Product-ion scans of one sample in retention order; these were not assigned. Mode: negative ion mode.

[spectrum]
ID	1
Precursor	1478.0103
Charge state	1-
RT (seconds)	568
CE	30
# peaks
76.070 0.080
152.995 0.250
174.873 0.083
200.040 0.064
281.248 1.000
304.224 0.068
304.258 0.263
712.151 0.100
825.210 0.088
857.475 0.091
1477.997 0.273

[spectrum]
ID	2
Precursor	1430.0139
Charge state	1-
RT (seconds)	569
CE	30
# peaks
78.958 0.450
152.995 0.585
253.220 0.045
255.233 0.641
281.249 1.000
304.234 0.222
304.269 0.059
307.267 0.053
391.225 0.060
673.486 0.060
699.497 0.205
807.358 0.053

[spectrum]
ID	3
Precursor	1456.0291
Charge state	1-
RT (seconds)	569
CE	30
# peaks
78.958 0.292
96.968 0.033
152.995 0.343
255.232 0.077
279.233 0.071
281.249 1.000
283.265 0.081
304.238 0.099
307.264 0.030
417.243 0.157
435.253 0.073
699.504 0.171
710.946 0.025
1456.010 0.113

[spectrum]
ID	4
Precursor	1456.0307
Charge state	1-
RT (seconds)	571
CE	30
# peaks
78.958 0.223
152.995 0.364
255.234 0.051
279.234 0.058
281.249 1.000
301.733 0.052
304.254 0.250
366.343 0.060
417.241 0.264
504.249 0.071
529.667 0.071
536.814 0.052
699.499 0.105
1456.023 0.074

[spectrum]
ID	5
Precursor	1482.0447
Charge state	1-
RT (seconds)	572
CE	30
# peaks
78.958 0.301
152.995 0.362
279.234 0.284
281.249 1.000
304.237 0.820
417.237 0.207
887.474 0.161
1482.062 0.212

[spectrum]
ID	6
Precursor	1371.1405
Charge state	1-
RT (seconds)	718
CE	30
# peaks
131.088 0.255
177.825 0.238
269.947 0.240
304.262 0.821
311.119 0.188
711.635 0.284
952.790 0.203
1003.179 0.239
1239.029 1.000

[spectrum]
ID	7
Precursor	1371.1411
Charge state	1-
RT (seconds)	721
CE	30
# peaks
131.089 0.196
131.161 0.113
153.006 0.102
247.091 0.111
304.224 0.178
304.265 0.322
306.187 0.115
1107.125 0.130
1239.051 1.000

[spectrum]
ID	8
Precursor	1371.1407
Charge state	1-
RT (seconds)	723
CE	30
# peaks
108.011 0.117
131.088 0.181
228.154 0.130
304.252 0.474
394.224 0.140
459.020 0.134
711.144 0.135
984.744 0.248
1238.015 0.168
1239.042 1.000
1265.029 0.136

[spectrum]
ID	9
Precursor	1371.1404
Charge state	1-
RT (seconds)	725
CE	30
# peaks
79.939 0.089
106.091 0.096
304.220 0.119
304.256 0.514
624.967 0.114
984.749 0.196
1037.865 0.102
1123.535 0.105
1163.082 0.093
1239.044 1.000

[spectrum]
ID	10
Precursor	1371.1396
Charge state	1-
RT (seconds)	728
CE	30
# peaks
88.041 0.115
131.089 0.193
280.690 0.139
304.253 0.663
455.913 0.118
612.196 0.133
711.079 0.200
781.038 0.135
984.747 0.454
1115.931 0.133
1239.053 1.000

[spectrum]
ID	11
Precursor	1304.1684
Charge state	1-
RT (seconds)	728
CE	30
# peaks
296.248 0.179
304.255 1.000
431.526 0.171
502.437 0.196
711.091 0.252

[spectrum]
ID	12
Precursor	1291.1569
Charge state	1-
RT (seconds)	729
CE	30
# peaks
304.224 0.556
304.263 1.000
371.440 0.301
581.640 0.329
791.349 0.327
940.059 0.288
1108.514 0.304

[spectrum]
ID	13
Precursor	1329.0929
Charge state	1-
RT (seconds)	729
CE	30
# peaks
111.915 0.190
122.927 0.189
168.125 0.181
256.838 0.213
280.846 0.194
304.267 0.353
711.057 0.242
1239.039 1.000

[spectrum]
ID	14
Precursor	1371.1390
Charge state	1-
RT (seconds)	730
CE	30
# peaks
131.089 0.201
212.183 0.153
275.245 0.136
304.228 0.285
304.266 0.257
335.682 0.126
711.599 0.179
762.386 0.152
765.257 0.131
832.908 0.136
984.734 0.171
1239.029 1.000

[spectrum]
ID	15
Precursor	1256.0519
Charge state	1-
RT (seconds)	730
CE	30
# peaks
79.989 0.069
130.080 0.074
212.266 0.069
304.262 0.317
669.064 0.083
710.985 0.127
983.738 0.506
1238.038 1.000

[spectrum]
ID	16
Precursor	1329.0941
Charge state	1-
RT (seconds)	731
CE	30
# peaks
185.826 0.208
304.236 0.987
379.920 0.180
457.266 0.226
495.174 0.216
711.153 0.273
1239.023 1.000

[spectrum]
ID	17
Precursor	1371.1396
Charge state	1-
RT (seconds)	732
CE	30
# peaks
81.871 0.061
102.115 0.057
131.089 0.312
304.225 0.110
304.265 0.174
711.561 0.070
984.738 0.329
1239.040 1.000

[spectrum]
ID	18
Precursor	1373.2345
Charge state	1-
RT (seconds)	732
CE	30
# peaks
117.884 0.198
302.908 0.202
304.262 0.734
334.180 0.218
735.321 0.218
1240.044 0.236
1241.037 1.000
1275.626 0.217

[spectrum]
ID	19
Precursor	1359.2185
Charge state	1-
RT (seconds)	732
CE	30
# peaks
152.099 0.358
304.229 1.000
642.209 0.338
778.406 0.347

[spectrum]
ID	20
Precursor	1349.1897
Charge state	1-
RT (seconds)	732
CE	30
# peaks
234.219 0.488
304.224 0.801
304.265 1.000
350.956 0.436
1106.227 0.521

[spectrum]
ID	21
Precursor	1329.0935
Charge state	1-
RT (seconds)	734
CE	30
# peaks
128.161 0.098
304.248 0.514
383.281 0.113
392.326 0.103
423.800 0.109
711.365 0.113
1108.110 0.134
1239.042 1.000

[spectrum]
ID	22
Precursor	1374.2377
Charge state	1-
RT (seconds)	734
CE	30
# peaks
116.924 0.174
219.188 0.159
304.255 1.000
414.384 0.172
420.712 0.182
639.403 0.185
711.563 0.384
1194.138 0.186

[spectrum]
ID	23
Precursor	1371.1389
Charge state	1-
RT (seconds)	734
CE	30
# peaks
125.969 0.070
125.980 0.069
126.144 0.070
131.089 0.147
304.252 0.366
365.091 0.079
547.577 0.075
634.501 0.073
711.160 0.118
882.982 0.074
984.753 0.158
1239.043 1.000

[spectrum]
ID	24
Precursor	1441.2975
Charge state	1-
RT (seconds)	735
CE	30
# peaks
180.834 0.242
264.258 0.242
304.261 1.000
391.883 0.228
397.941 0.264
550.576 0.226
712.006 0.300
834.065 0.229

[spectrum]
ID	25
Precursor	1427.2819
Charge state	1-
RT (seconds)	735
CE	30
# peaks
303.065 0.174
304.248 1.000
711.088 0.253
1212.416 0.202

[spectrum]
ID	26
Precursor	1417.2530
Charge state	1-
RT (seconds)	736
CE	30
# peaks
145.826 0.176
221.819 0.188
304.239 1.000
497.134 0.220
711.000 0.231
1398.682 0.216

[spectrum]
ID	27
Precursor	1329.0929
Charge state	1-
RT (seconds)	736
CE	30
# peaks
89.042 0.130
90.004 0.123
160.934 0.114
304.226 0.167
304.260 0.347
711.038 0.154
860.245 0.133
984.743 0.221
1238.067 0.128
1239.045 1.000

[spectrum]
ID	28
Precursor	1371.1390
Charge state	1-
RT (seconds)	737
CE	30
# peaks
129.967 0.107
131.089 0.211
151.068 0.129
304.232 0.449
984.738 0.520
1238.015 0.201
1239.043 1.000

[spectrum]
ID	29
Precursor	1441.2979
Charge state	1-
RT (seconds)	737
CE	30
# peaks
155.181 0.260
223.014 0.296
228.179 0.289
304.224 0.245
304.257 1.000
555.691 0.234
596.596 0.217

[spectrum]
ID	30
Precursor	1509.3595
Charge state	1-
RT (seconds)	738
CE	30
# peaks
86.606 0.216
131.745 0.214
304.235 1.000
428.588 0.220

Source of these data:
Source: Homo sapiens
Mass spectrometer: Thermo Q Exactive HF hybrid Orbitrap
Study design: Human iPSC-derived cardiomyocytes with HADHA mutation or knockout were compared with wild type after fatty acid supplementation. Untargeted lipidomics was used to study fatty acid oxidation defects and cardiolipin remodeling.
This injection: treatment: fatty acid supplementation; genotype: HADHA mutant; method: reversed phase C18, negative mode; material: iPSC-derived cardiomyocytes; time: 12 days; mass range: highmz
Dataset: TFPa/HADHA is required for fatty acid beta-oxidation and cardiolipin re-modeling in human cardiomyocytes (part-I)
